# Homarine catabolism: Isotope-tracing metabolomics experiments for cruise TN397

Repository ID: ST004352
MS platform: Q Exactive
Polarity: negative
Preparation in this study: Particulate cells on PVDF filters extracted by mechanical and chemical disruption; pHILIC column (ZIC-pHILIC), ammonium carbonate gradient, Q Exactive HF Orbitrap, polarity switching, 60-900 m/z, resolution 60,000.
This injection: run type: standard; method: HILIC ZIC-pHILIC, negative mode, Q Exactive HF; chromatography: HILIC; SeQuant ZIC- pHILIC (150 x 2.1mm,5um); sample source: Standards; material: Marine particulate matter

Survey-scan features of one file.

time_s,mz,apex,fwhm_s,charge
1080,110.0369,4.5e4,49,-
1081,78.9177,6.9e4,64,-
1081,155.0454,4.6e4,31,-
1082,99.0077,6.1e4,71,-
1082,123.0666,5.3e4,21,-
1082,164.0652,5.1e4,19,-
1082,93.0194,4.9e4,14,-
1082,207.0884,4.3e4,12,-
1082,226.0734,4.3e4,21,-
1083,61.0053,6.5e4,6,-
1083,168.0409,5.8e4,26,-
1083,61.0095,5.3e4,6,-
1085,61.0359,9.7e4,50,-
1085,192.9720,8.0e4,41,-
1085,200.0574,6.1e4,22,-
1085,213.0891,5.4e4,9,-
1085,219.0885,4.9e4,31,-
1085,100.9982,3.9e4,32,-
1085,151.0699,3.8e4,7,-
1086,61.0043,8.5e4,21,-
1086,176.0572,6.5e4,58,-
1086,96.0318,5.6e4,11,-
1086,230.1048,5.3e4,32,-
1086,139.0616,5.2e4,9,-
1086,112.0506,5.2e4,54,-
1086,153.0297,4.9e4,20,-
1086,170.0465,4.7e4,37,-
1086,152.0823,4.0e4,10,-
1087,133.9842,1.5e5,99,-
1087,190.0618,5.2e4,7,-
1087,214.9335,3.7e4,9,-
1088,149.0348,6.8e4,39,-
1088,162.0302,6.6e4,39,-
1088,94.9632,4.9e4,8,-
1088,127.0140,4.4e4,24,-
1088,181.0726,3.8e4,7,-
1088,188.9540,3.6e4,10,-
1089,172.0704,6.2e4,10,-
1089,132.0387,6.0e4,53,-
1089,207.9530,4.9e4,9,-
1089,255.1000,4.5e4,17,-
1093,124.0139,4.4e4,6,-
1094,68.0242,4.7e4,11,-
1094,182.0566,4.5e4,21,-
1095,61.1154,2.5e5,35,-
1095,96.0444,6.3e4,82,-
1095,167.0569,5.2e4,24,-
1095,144.0195,4.5e4,19,-
1095,220.0838,3.7e4,10,-
1096,156.9424,6.7e4,116,-
1096,148.0621,6.1e4,20,-
1096,141.0660,5.1e4,11,-
1096,109.0033,4.2e4,14,-
1096,256.9468,4.1e4,10,-
1097,213.0736,8.2e4,6,-
1097,214.0807,7.3e4,8,-
1097,93.0196,6.5e4,20,-
1097,94.9632,6.3e4,9,-
1097,168.0772,5.6e4,15,-
1097,185.0464,5.6e4,56,-
1097,218.0681,5.4e4,8,-
1097,131.0435,5.1e4,57,-
1097,168.0409,4.6e4,10,-
1097,232.0841,4.6e4,15,-
1097,156.0406,4.4e4,18,-
1097,126.0187,4.2e4,24,-
1097,263.9121,4.2e4,16,-
1097,96.0318,3.8e4,16,-
1098,61.0271,9.6e4,26,-
1098,211.0737,4.2e4,17,-
1098,208.9498,5.1e4,31,-
1098,123.9682,3.6e4,10,-
1099,205.1596,5.2e4,56,-
1100,83.9930,7.2e4,26,-
1100,121.0591,4.4e4,13,-
1100,237.0892,4.4e4,7,-
1101,102.9876,3.9e4,25,-
1101,113.0233,3.8e4,25,-
1102,272.9246,4.1e4,10,-
1103,108.0323,4.6e4,23,-
1103,171.1385,4.5e4,9,-
1103,207.9530,4.3e4,11,-
1107,61.0175,3.8e5,10,-
1108,61.0021,2.4e5,7,-
1109,214.9333,4.1e4,7,-
1110,61.0269,9.9e4,13,-
1110,112.9845,4.2e4,11,-
1111,127.0139,4.1e4,11,-
1111,112.0506,6.4e4,22,-
1111,125.0711,5.2e4,36,-
1112,149.9619,5.8e4,41,-
1112,80.0242,5.7e4,46,-
1112,243.1000,4.6e4,14,-
1113,121.0397,4.7e5,104,-
1113,113.0346,2.4e5,146,-
1113,91.0210,2.2e5,112,-
1113,103.0390,1.9e5,65,-
1113,172.0510,8.9e4,20,-
1113,162.0302,7.2e4,16,-
1113,155.0355,6.6e4,37,-
